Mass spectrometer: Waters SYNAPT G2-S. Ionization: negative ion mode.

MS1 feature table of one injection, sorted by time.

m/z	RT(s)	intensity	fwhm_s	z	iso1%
661.262	806	5.7e2	7	-	-
899.531	806	5.6e2	4	-	-
737.527	806	4.9e2	8	-	-
841.499	806	4.9e2	9	-	-
800.542	807	3.3e3	7	1	49
854.589	807	3.1e3	7	1	45
770.567	807	3.0e3	8	1	54
824.542	807	2.6e3	7	1	52
852.572	807	2.6e3	7	1	38
749.577	807	2.5e3	6	1	37
194.906	807	2.5e3	8	-	-
498.262	807	2.1e3	7	1	33
818.569	807	1.7e3	7	1	58
891.482	807	1.4e3	5	-	-
947.508	807	1.4e3	7	1	77
876.567	807	1.4e3	8	-	-
327.233	807	1.4e3	7	-	-
832.510	807	1.3e3	12	-	-
855.505	807	1.2e3	8	1	83
664.195	807	1.2e3	4	-	-
564.331	807	1.1e3	9	-	-
788.536	807	1.1e3	7	-	-
772.585	807	1.0e3	7	1	45
746.568	807	9.8e2	6	-	-
831.499	807	9.1e2	9	-	-
751.528	807	9.0e2	7	-	-
926.512	807	9.0e2	6	-	-
963.507	807	8.2e2	7	-	-
558.237	807	8.2e2	5	-	-
816.556	807	7.7e2	6	-	-
851.493	807	7.6e2	4	-	-
590.345	807	6.4e2	6	-	-
728.522	807	6.0e2	9	-	-
834.558	807	5.3e2	7	-	-
506.324	807	5.2e2	7	-	-
846.548	807	4.9e2	8	-	-
762.535	807	4.2e2	9	-	-
568.264	808	3.8e3	8	1	33
831.657	808	3.7e3	6	1	51
806.495	808	3.1e3	11	-	-
303.233	808	2.9e3	7	1	23
775.595	808	2.8e3	9	1	46
588.330	808	2.7e3	6	1	25
850.556	808	2.5e3	8	1	47
857.672	808	2.4e3	7	1	53
718.537	808	2.2e3	8	1	56
592.265	808	2.1e3	8	1	43
687.543	808	2.1e3	6	1	45
771.637	808	1.9e3	7	1	55
452.278	808	1.8e3	7	-	-
715.574	808	1.6e3	7	-	-
810.521	808	1.5e3	15	-	-
504.308	808	1.5e3	6	-	-
881.520	808	1.4e3	12	1	80
281.248	808	1.4e3	13	-	-
794.563	808	1.4e3	9	1	40
765.570	808	1.4e3	6	1	55
844.686	808	1.3e3	9	1	53
279.233	808	1.2e3	11	-	-
689.557	808	1.1e3	7	1	39
797.651	808	1.1e3	7	1	58
927.517	808	1.1e3	9	-	-
248.080	808	1.1e3	6	-	-
848.529	808	1.0e3	9	1	53
538.315	808	1.0e3	6	-	-
599.319	808	9.6e2	6	-	-
815.503	808	9.6e2	8	-	-
705.553	808	9.5e2	6	-	-
636.254	808	9.0e2	11	-	-
760.555	808	9.0e2	8	-	-
540.329	808	8.9e2	5	-	-
790.505	808	8.3e2	8	-	-
818.526	808	8.0e2	10	-	-
870.555	808	7.9e2	8	-	-
852.495	808	7.1e2	5	-	-
858.622	808	6.8e2	4	-	-
608.394	808	6.7e2	7	-	-
900.491	808	6.3e2	4	-	-
846.671	808	6.1e2	8	-	-
836.556	808	6.0e2	5	-	-
815.549	808	5.9e2	5	-	-
566.345	808	5.6e2	5	-	-
803.625	808	5.4e2	5	-	-
564.403	808	4.6e2	6	-	-
371.157	809	1.6e3	13	-	-
790.496	809	1.2e3	7	-	-
814.503	809	9.0e2	6	-	-
594.278	809	8.5e2	9	-	-
830.492	809	8.2e2	10	-	-
890.692	809	6.5e2	8	1	79
385.172	809	6.4e2	9	-	-
596.295	809	4.7e2	9	-	-
977.532	809	3.5e2	4	-	-
185.075	810	1.9e3	15	-	-
178.067	810	1.9e3	12	-	-
546.280	810	1.5e3	10	-	-
357.141	810	1.1e3	11	-	-
492.346	810	5.0e2	7	-	-
800.662	810	4.3e2	7	-	-
150.916	810	4.3e2	9	-	-
693.621	812	8.8e2	6	-	-
811.528	812	7.2e2	7	-	-
704.241	812	5.9e2	9	-	-
79.958	812	5.8e2	11	-	-
899.644	812	4.8e2	5	1	53
728.240	812	4.7e2	7	-	-
186.073	812	3.6e2	5	-	-
379.123	813	1.4e3	11	-	-
199.091	813	1.0e3	12	-	-
461.126	813	4.9e2	8	-	-
616.222	813	4.0e2	12	-	-
841.520	813	3.5e2	8	-	-
296.617	814	2.5e3	11	2	31
192.083	814	9.5e2	11	-	-
407.153	814	4.3e2	11	-	-
772.225	814	3.6e2	9	-	-
206.898	815	1.6e3	14	-	-
393.138	815	1.5e3	12	-	-
185.577	815	4.5e2	5	-	-
288.619	815	4.5e2	10	-	-
502.284	816	5.2e2	4	-	-
258.917	816	4.3e2	18	-	-
146.939	816	3.8e2	8	-	-
170.945	816	3.6e2	17	-	-
330.880	816	3.4e2	8	-	-
274.886	817	2.2e3	16	-	-
342.873	817	1.7e3	13	1	19
466.852	817	3.5e2	7	-	-
410.860	818	1.0e3	13	-	-
102.957	818	6.9e2	20	-	-
157.012	818	5.2e2	13	-	-
175.959	818	4.4e2	4	-	-
954.754	819	6.0e2	13	-	-
304.914	819	4.1e2	6	-	-
654.843	819	3.7e2	13	-	-
478.846	820	1.0e3	11	-	-
238.932	820	7.4e2	22	-	-
546.837	820	6.4e2	12	-	-
290.948	820	6.0e2	12	-	-
682.808	820	5.5e2	13	-	-
750.792	820	5.4e2	11	-	-
308.916	820	4.0e2	15	-	-
306.919	821	1.1e3	14	-	-
546.833	821	9.3e2	8	-	-
592.873	821	7.8e2	12	-	-
442.893	821	7.8e2	12	-	-
374.906	821	7.8e2	13	-	-
818.783	821	7.5e2	8	-	-
614.821	821	6.2e2	12	-	-
812.809	821	5.9e2	7	1	43
562.898	821	4.7e2	10	-	-
969.788	821	4.3e2	7	-	-
298.943	821	4.3e2	14	-	-
292.987	821	3.8e2	14	-	-
874.776	821	3.7e2	12	-	-
873.803	821	3.4e2	7	-	-
1064.806	822	2.7e3	5	-	-
1132.792	822	2.0e3	5	-	-
970.813	822	1.9e3	5	-	-
902.824	822	1.8e3	6	-	-
1004.805	822	1.7e3	4	-	-
514.893	822	1.7e3	16	-	-
582.879	822	1.6e3	14	-	-
894.837	822	1.6e3	5	-	-
1038.797	822	1.4e3	4	-	-
826.849	822	1.3e3	6	-	-
650.865	822	1.2e3	9	-	-
864.818	822	1.1e3	6	1	54
886.773	822	9.4e2	7	-	-
510.879	822	9.1e2	7	-	-
972.801	822	8.6e2	7	-	-
718.854	822	8.5e2	7	-	-
800.845	822	8.1e2	7	-	-
578.868	822	8.0e2	10	-	-
938.801	822	7.9e2	6	-	-
786.840	822	7.8e2	10	-	-
660.861	822	7.7e2	10	-	-
954.767	822	7.5e2	10	-	-
918.799	822	7.3e2	5	-	-
728.846	822	7.3e2	5	-	-
1006.788	822	7.2e2	6	-	-
1000.790	822	6.8e2	6	-	-
896.828	822	6.7e2	6	-	-
1016.768	822	6.7e2	7	-	-
854.826	822	6.6e2	6	-	-
1022.742	822	6.4e2	8	-	-
932.807	822	6.2e2	6	-	-
766.850	822	6.1e2	5	-	-
828.842	822	5.9e2	3	-	-
975.783	822	5.9e2	7	-	-
796.833	822	5.8e2	7	-	-
880.793	822	5.4e2	8	1	71
714.842	822	5.2e2	7	-	-
494.908	822	5.1e2	12	-	-
869.334	822	4.7e2	6	-	-
646.854	822	4.7e2	9	-	-
1152.741	822	4.6e2	6	-	-
698.873	822	4.6e2	5	-	-
907.798	822	4.1e2	7	-	-
240.929	822	3.7e2	12	-	-
959.814	822	3.3e2	5	-	-
808.831	824	3.7e3	5	1	14
672.858	824	3.4e3	7	-	-
944.803	824	3.3e3	5	1	19
740.844	824	3.2e3	7	-	-
876.818	824	3.1e3	6	1	19
1012.792	824	2.7e3	5	1	22
936.817	824	2.2e3	5	-	-
1080.779	824	1.8e3	5	-	-
868.828	824	1.6e3	6	-	-
1148.765	824	1.5e3	5	-	-
978.798	824	1.5e3	5	-	-
834.839	824	1.3e3	5	-	-
870.813	824	9.3e2	6	-	-
910.812	824	8.9e2	5	-	-
842.822	824	8.2e2	5	-	-
1040.784	824	8.0e2	4	-	-
426.923	824	7.2e2	11	-	-
930.821	824	7.2e2	6	-	-
903.325	824	6.2e2	5	-	-
902.743	824	6.1e2	8	-	-
986.784	824	5.9e2	6	-	-
884.801	824	5.7e2	6	-	-
524.886	824	5.6e2	17	-	-
1090.748	824	5.4e2	6	-	-
190.929	824	5.3e2	20	-	-
941.799	824	5.2e2	7	-	-
1043.772	824	4.1e2	5	-	-
990.803	824	4.1e2	6	-	-
630.888	824	4.0e2	6	-	-
674.858	824	3.9e2	6	-	-
836.826	824	3.6e2	8	-	-
951.775	824	3.6e2	6	-	-
1198.742	824	3.4e2	5	-	-
365.887	824	3.4e2	11	-	-
468.896	825	3.2e3	6	-	-
400.908	825	2.0e3	7	-	-
332.922	825	1.3e3	7	-	-
688.830	825	1.1e3	5	-	-
960.779	825	1.0e3	5	-	-
824.803	825	9.1e2	6	-	-
948.780	825	8.3e2	6	1	34
620.845	825	7.6e2	7	-	-
1028.767	825	7.3e2	5	-	-
394.890	825	5.8e2	17	-	-
666.838	825	5.7e2	9	-	-
802.820	825	4.8e2	9	-	-
462.879	825	4.2e2	12	-	-
744.816	825	3.8e2	10	-	-
977.776	825	3.6e2	7	-	-
446.905	826	1.9e3	21	-	-
734.828	826	7.2e2	9	-	-
326.903	826	6.0e2	18	-	-
598.854	826	5.7e2	9	-	-
530.865	827	4.8e2	12	-	-
464.877	827	3.5e2	23	-	-
310.931	828	2.9e3	24	1	9
534.843	828	3.7e2	6	-	-
404.843	829	4.3e2	5	-	-
398.867	830	5.1e2	12	-	-
368.889	830	4.2e2	7	-	-
450.882	831	9.3e2	11	-	-
518.869	831	7.7e2	11	-	-
586.857	831	5.0e2	14	-	-
117.929	831	4.2e2	10	-	-
200.881	832	5.5e2	12	-	-
268.868	832	5.0e2	12	-	-
271.874	832	3.8e2	12	-	-
536.841	832	3.5e2	12	-	-
382.896	833	6.9e2	11	-	-
154.947	833	4.3e2	11	-	-
314.908	833	4.0e2	9	-	-
716.810	833	3.5e2	9	-	-
360.913	834	5.2e2	13	-	-
580.839	836	4.9e2	11	-	-
218.983	836	4.5e2	9	-	-
398.886	836	4.3e2	25	-	-
178.933	836	4.0e2	12	-	-
576.860	837	4.1e2	10	-	-
484.821	837	4.0e2	9	-	-
167.918	837	3.9e2	37	-	-
360.874	837	3.7e2	16	-	-
598.804	837	3.6e2	6	-	-
379.921	837	3.5e2	22	-	-
332.880	838	8.6e2	9	-	-
161.908	838	3.8e2	10	-	-
328.903	839	1.8e3	9	-	-
396.891	839	1.1e3	15	-	-
400.867	839	4.8e2	9	-	-
494.807	839	4.4e2	8	-	-
286.875	839	3.9e2	16	-	-
260.917	840	1.2e3	10	-	-
330.898	840	6.8e2	8	-	-
160.977	840	6.3e2	9	-	-
460.857	840	5.7e2	10	-	-
262.912	840	5.5e2	9	-	-
152.916	840	5.2e2	8	-	-
198.902	840	5.0e2	5	-	-
180.911	840	5.0e2	17	-	-
544.821	840	4.5e2	17	-	-
354.858	840	3.5e2	10	-	-
594.834	840	3.4e2	11	-	-
340.859	841	3.3e3	4	-	-
342.855	841	3.1e3	4	1	11
192.929	841	2.7e3	6	-	-
232.891	841	2.6e3	5	-	-
346.832	841	2.6e3	4	-	-
324.882	841	2.5e3	5	-	-
252.862	841	2.2e3	4	-	-
276.881	841	1.9e3	5	-	-
538.804	841	1.7e3	5	-	-
312.864	841	1.7e3	6	-	-
250.864	841	1.7e3	4	-	-
470.817	841	1.6e3	4	-	-
206.874	841	1.4e3	4	-	-
458.861	841	1.3e3	11	-	-
146.924	841	1.3e3	6	-	-
234.887	841	1.2e3	6	-	-
102.934	841	1.2e3	5	-	-
208.870	841	1.2e3	4	-	-
270.870	841	1.2e3	4	-	-
472.812	841	1.1e3	4	-	-
348.829	841	1.1e3	5	-	-
298.865	841	1.0e3	4	-	-
296.870	841	1.0e3	5	-	-
194.925	841	1.0e3	6	-	-
222.869	841	1.0e3	4	-	-
606.790	841	8.6e2	4	-	-
526.848	841	8.0e2	6	-	-
308.905	841	7.9e2	9	-	-
148.919	841	7.3e2	6	-	-
392.868	841	7.2e2	6	-	-
254.857	841	6.8e2	5	-	-
310.886	841	6.5e2	10	-	-
254.841	841	6.3e2	4	-	-
608.786	841	5.3e2	8	-	-
104.929	841	4.9e2	5	-	-
422.847	841	4.5e2	6	-	-
195.913	841	4.3e2	34	-	-
434.804	841	3.9e2	5	-	-
150.938	841	3.6e2	15	-	-
148.939	841	3.5e2	5	-	-
344.836	842	2.9e3	6	-	-
319.889	842	1.9e3	7	-	-
189.931	842	1.7e3	6	-	-
158.979	842	1.5e3	6	-	-
326.864	842	1.5e3	7	-	-
278.897	842	1.3e3	5	-	-
314.859	842	1.3e3	4	-	-
520.831	842	1.3e3	6	-	-
390.874	842	1.3e3	7	-	-
452.843	842	1.2e3	6	-	-
542.783	842	1.0e3	4	-	-
588.819	842	9.5e2	7	-	-
196.906	842	8.9e2	12	-	-
145.942	842	8.0e2	4	-	-
278.877	842	7.8e2	6	-	-
394.850	842	7.3e2	9	-	-
337.861	842	6.8e2	7	-	-
454.841	842	6.3e2	8	-	-
476.834	842	6.1e2	11	-	-
590.812	842	5.3e2	6	-	-
512.806	842	5.1e2	5	-	-
145.931	842	4.3e2	6	-	-
564.754	842	4.3e2	11	-	-
510.810	842	4.0e2	8	-	-
288.936	843	2.5e3	6	1	20
320.886	843	1.9e3	7	-	-
146.939	843	1.1e3	8	-	-
342.836	843	9.0e2	6	-	-
462.837	843	8.5e2	13	-	-
102.949	843	8.4e2	7	-	-
328.859	843	6.7e2	8	-	-
114.989	843	6.1e2	9	-	-
310.865	843	5.7e2	4	-	-
530.825	843	5.0e2	16	-	-
476.801	843	4.3e2	10	-	-
282.873	843	3.8e2	4	-	-
280.859	843	3.5e2	8	-	-
456.823	843	3.4e2	6	-	-
146.961	844	3.0e3	16	-	-
372.901	844	1.8e3	6	-	-
434.870	844	1.8e3	7	-	-
324.863	844	1.7e3	9	-	-
502.858	844	1.0e3	5	-	-
570.845	844	7.1e2	8	-	-
102.972	844	7.0e2	7	-	-
524.806	844	6.5e2	7	-	-
278.915	844	5.9e2	10	-	-
276.897	844	5.8e2	7	-	-
178.949	844	5.7e2	13	-	-
438.848	844	5.7e2	7	-	-
586.818	844	5.5e2	5	-	-
226.965	844	5.2e2	20	-	-
354.896	844	4.6e2	9	-	-
388.873	844	4.2e2	6	-	-
352.857	844	4.2e2	5	-	-
522.807	844	3.8e2	5	-	-
208.961	844	3.7e2	26	-	-
118.966	844	3.5e2	12	-	-
